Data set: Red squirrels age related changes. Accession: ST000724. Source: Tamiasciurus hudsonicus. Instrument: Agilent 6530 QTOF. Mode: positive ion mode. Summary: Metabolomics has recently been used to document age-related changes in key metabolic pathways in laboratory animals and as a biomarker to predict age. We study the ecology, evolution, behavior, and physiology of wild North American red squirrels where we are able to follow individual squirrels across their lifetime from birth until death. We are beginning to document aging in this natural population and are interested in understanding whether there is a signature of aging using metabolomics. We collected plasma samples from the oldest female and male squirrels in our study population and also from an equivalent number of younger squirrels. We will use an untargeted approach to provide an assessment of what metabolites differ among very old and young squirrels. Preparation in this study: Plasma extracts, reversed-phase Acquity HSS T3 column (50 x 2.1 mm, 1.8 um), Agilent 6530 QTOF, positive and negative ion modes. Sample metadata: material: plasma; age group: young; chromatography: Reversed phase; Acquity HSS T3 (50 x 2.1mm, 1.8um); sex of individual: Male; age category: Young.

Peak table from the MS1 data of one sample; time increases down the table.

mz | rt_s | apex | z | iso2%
590.475 | 1436 | 3.5e3 | 1 | -
386.122 | 1436 | 3.2e3 | 1 | -
950.152 | 1436 | 2.8e3 | 2 | -
838.076 | 1436 | 2.6e3 | - | -
805.559 | 1437 | 9.8e3 | - | -
917.535 | 1437 | 3.2e3 | 1 | -
915.140 | 1437 | 3.1e3 | 2 | -
557.393 | 1437 | 4.8e3 | - | -
537.415 | 1437 | 3.4e3 | - | -
807.577 | 1437 | 2.6e3 | - | -
559.371 | 1438 | 1.1e4 | 2 | -
568.364 | 1438 | 4.6e3 | 2 | -
431.353 | 1438 | 4.2e3 | 1 | -
787.597 | 1438 | 3.2e3 | - | -
551.878 | 1438 | 2.9e3 | - | -
983.729 | 1438 | 1.6e4 | 1 | 29
558.376 | 1438 | 1.4e4 | 2 | -
633.334 | 1438 | 1.2e4 | 1 | 46
314.681 | 1438 | 8.7e3 | 2 | -
940.148 | 1438 | 6.6e3 | 2 | -
315.679 | 1438 | 4.3e3 | 2 | -
615.359 | 1439 | 8.3e3 | 1 | -
631.341 | 1439 | 5.2e3 | 1 | -
752.534 | 1439 | 5.1e3 | 1 | -
806.562 | 1439 | 4.6e3 | - | -
305.694 | 1439 | 4.0e3 | 2 | -
453.334 | 1439 | 3.9e3 | 1 | -
750.557 | 1439 | 3.4e3 | 1 | -
621.369 | 1439 | 2.7e3 | - | -
715.573 | 1439 | 1.1e4 | 1 | 14
768.553 | 1439 | 7.8e3 | 1 | -
726.541 | 1439 | 6.5e3 | - | -
786.593 | 1439 | 6.3e3 | - | -
674.950 | 1439 | 4.6e3 | 2 | -
784.576 | 1439 | 4.0e3 | - | -
764.529 | 1439 | 2.9e3 | - | -
814.591 | 1440 | 6.3e3 | - | -
627.334 | 1440 | 3.4e3 | - | -
738.516 | 1440 | 3.2e3 | 1 | -
682.947 | 1440 | 3.2e3 | 2 | -
664.521 | 1440 | 2.9e3 | - | -
409.754 | 1441 | 1.5e4 | 2 | -
836.575 | 1441 | 3.5e3 | - | -
418.744 | 1441 | 2.9e3 | - | -
139.984 | 1441 | 2.7e3 | - | -
188.979 | 1441 | 2.6e3 | - | -
173.961 | 1441 | 7.8e3 | - | -
702.543 | 1441 | 6.5e3 | - | -
167.009 | 1441 | 4.3e3 | - | -
176.953 | 1441 | 3.7e3 | - | -
860.506 | 1441 | 3.1e3 | - | -
872.579 | 1441 | 2.9e3 | - | -
620.493 | 1441 | 2.8e3 | - | -
99.969 | 1442 | 1.7e4 | - | -
140.995 | 1442 | 1.5e4 | - | -
127.957 | 1442 | 9.7e3 | - | -
142.991 | 1442 | 6.3e3 | - | -
822.560 | 1442 | 5.4e3 | - | -
864.565 | 1442 | 4.6e3 | - | -
133.930 | 1442 | 3.4e3 | - | -
113.976 | 1442 | 3.3e3 | - | -
724.528 | 1442 | 3.2e3 | - | -
735.595 | 1442 | 2.9e3 | - | -
155.004 | 1442 | 2.7e3 | - | -
214.988 | 1442 | 2.6e3 | - | -
141.960 | 1442 | 1.3e4 | - | -
420.774 | 1442 | 8.9e3 | 2 | -
182.969 | 1442 | 7.1e3 | - | -
101.965 | 1442 | 6.7e3 | - | -
116.986 | 1442 | 5.0e3 | - | -
159.982 | 1442 | 5.0e3 | - | -
138.972 | 1442 | 3.9e3 | - | -
856.585 | 1442 | 3.1e3 | 1 | -
98.962 | 1442 | 3.0e3 | - | -
870.546 | 1442 | 2.8e3 | - | -
205.988 | 1442 | 2.8e3 | - | -
144.971 | 1442 | 2.7e3 | - | -
812.576 | 1442 | 2.6e3 | 1 | -
848.578 | 1443 | 1.5e4 | 1 | -
850.592 | 1443 | 8.4e3 | 1 | -
854.574 | 1443 | 7.8e3 | 1 | -
174.958 | 1443 | 6.3e3 | - | -
876.558 | 1443 | 5.3e3 | - | -
840.564 | 1443 | 3.7e3 | - | -
432.773 | 1443 | 3.3e3 | - | -
713.557 | 1443 | 3.3e3 | - | -
718.540 | 1443 | 2.8e3 | - | -
878.568 | 1443 | 2.6e3 | - | -
691.575 | 1443 | 6.7e3 | 1 | -
783.543 | 1443 | 4.6e3 | - | -
589.248 | 1443 | 3.6e3 | - | -
809.576 | 1443 | 3.4e3 | - | -
476.317 | 1444 | 4.2e3 | 1 | -
752.041 | 1444 | 4.2e3 | 1 | -
772.550 | 1444 | 3.1e3 | 1 | -
761.540 | 1444 | 3.0e3 | 2 | -
761.028 | 1444 | 2.6e3 | 1 | -
793.547 | 1444 | 6.1e3 | - | -
749.035 | 1444 | 5.6e3 | 2 | -
792.550 | 1445 | 6.2e3 | - | -
402.264 | 1445 | 5.3e3 | 2 | -
741.538 | 1445 | 2.8e3 | - | -
731.533 | 1445 | 1.5e4 | 2 | -
401.266 | 1445 | 1.0e4 | - | -
776.579 | 1445 | 8.7e3 | 1 | -
399.763 | 1445 | 5.5e3 | - | -
184.073 | 1445 | 2.9e3 | - | -
379.751 | 1445 | 2.9e3 | - | -
728.553 | 1446 | 7.7e3 | 1 | -
728.031 | 1446 | 4.0e3 | 1 | 61
707.579 | 1446 | 3.4e3 | - | -
723.868 | 1446 | 2.6e3 | - | -
380.251 | 1446 | 1.6e4 | 2 | -
401.764 | 1446 | 1.1e4 | 1 | -
381.250 | 1446 | 8.3e3 | 2 | -
731.032 | 1446 | 4.2e3 | - | -
757.030 | 1446 | 3.9e3 | - | -
379.252 | 1447 | 5.7e3 | - | -
397.263 | 1447 | 4.2e3 | - | -
400.264 | 1447 | 3.1e3 | - | -
846.559 | 1447 | 9.4e3 | 1 | -
787.538 | 1447 | 6.2e3 | - | -
800.548 | 1447 | 4.3e3 | - | -
786.044 | 1447 | 3.0e3 | 1 | -
392.763 | 1447 | 2.7e3 | - | -
831.572 | 1448 | 1.6e4 | - | -
852.553 | 1448 | 1.3e4 | 1 | 28
803.572 | 1448 | 7.0e3 | - | -
434.762 | 1448 | 3.8e3 | 2 | -
795.516 | 1448 | 2.7e3 | 2 | -
848.575 | 1449 | 8.8e3 | 1 | -
774.044 | 1449 | 6.4e3 | 2 | -
403.754 | 1449 | 6.3e3 | 2 | -
777.051 | 1449 | 3.5e3 | 2 | -
784.040 | 1449 | 3.4e3 | - | -
431.751 | 1449 | 5.9e3 | 2 | -
432.760 | 1449 | 3.4e3 | 2 | -
890.527 | 1449 | 3.3e3 | 1 | -
430.751 | 1449 | 3.2e3 | 2 | -
908.501 | 1449 | 3.0e3 | 1 | 73
706.547 | 1450 | 1.1e4 | 1 | 8
826.042 | 1450 | 6.1e3 | - | -
794.544 | 1450 | 5.4e3 | 1 | -
361.167 | 1450 | 4.3e3 | - | -
583.399 | 1450 | 3.3e3 | 1 | -
835.537 | 1450 | 3.1e3 | 2 | -
391.754 | 1450 | 1.2e4 | 2 | -
764.527 | 1450 | 6.5e3 | 1 | -
816.550 | 1450 | 5.3e3 | 2 | -
795.033 | 1450 | 4.6e3 | 2 | -
464.313 | 1450 | 4.2e3 | - | -
804.032 | 1450 | 4.1e3 | - | -
502.331 | 1451 | 1.4e4 | - | -
813.540 | 1451 | 7.8e3 | 2 | -
801.034 | 1451 | 3.7e3 | - | -
398.258 | 1451 | 5.7e3 | - | -
792.031 | 1451 | 4.6e3 | 1 | -
797.525 | 1453 | 5.6e3 | 2 | -
810.534 | 1454 | 8.9e3 | 2 | -
801.543 | 1454 | 1.6e4 | 2 | -
740.527 | 1454 | 1.4e4 | 1 | 15
337.167 | 1454 | 7.6e3 | 1 | 46
503.334 | 1454 | 4.3e3 | - | -
776.037 | 1454 | 3.8e3 | - | -
788.538 | 1455 | 1.3e4 | 2 | -
419.749 | 1455 | 1.1e4 | 2 | -
406.742 | 1455 | 5.9e3 | 2 | -
762.522 | 1455 | 4.9e3 | - | -
285.132 | 1455 | 4.5e3 | 2 | -
803.045 | 1455 | 3.9e3 | - | -
419.250 | 1455 | 3.7e3 | - | -
810.032 | 1455 | 3.1e3 | - | -
823.035 | 1455 | 2.8e3 | - | -
751.574 | 1455 | 1.5e4 | 1 | 17
792.041 | 1455 | 6.5e3 | 1 | -
384.274 | 1455 | 6.3e3 | 2 | -
420.749 | 1455 | 5.0e3 | 2 | -
678.544 | 1455 | 3.6e3 | 1 | -
419.254 | 1455 | 3.3e3 | - | -
407.742 | 1455 | 3.0e3 | 2 | -
923.500 | 1456 | 2.7e3 | 1 | -
615.264 | 1456 | 7.9e3 | 1 | -
173.961 | 1456 | 6.5e3 | - | -
367.337 | 1456 | 4.9e3 | 1 | -
866.525 | 1456 | 4.6e3 | 1 | 28
174.958 | 1456 | 4.6e3 | - | -
824.566 | 1456 | 4.4e3 | - | -
884.499 | 1456 | 4.2e3 | 1 | 64
846.541 | 1456 | 2.8e3 | - | -
716.564 | 1456 | 2.8e3 | - | -
145.955 | 1457 | 1.6e4 | - | -
140.995 | 1457 | 1.2e4 | - | -
141.959 | 1457 | 9.9e3 | - | -
127.957 | 1457 | 7.8e3 | - | -
142.990 | 1457 | 4.5e3 | - | -
872.543 | 1457 | 4.3e3 | 1 | -
862.514 | 1457 | 4.2e3 | 1 | 63
467.407 | 1457 | 4.0e3 | 1 | -
167.009 | 1457 | 3.7e3 | - | -
138.972 | 1457 | 3.7e3 | - | -
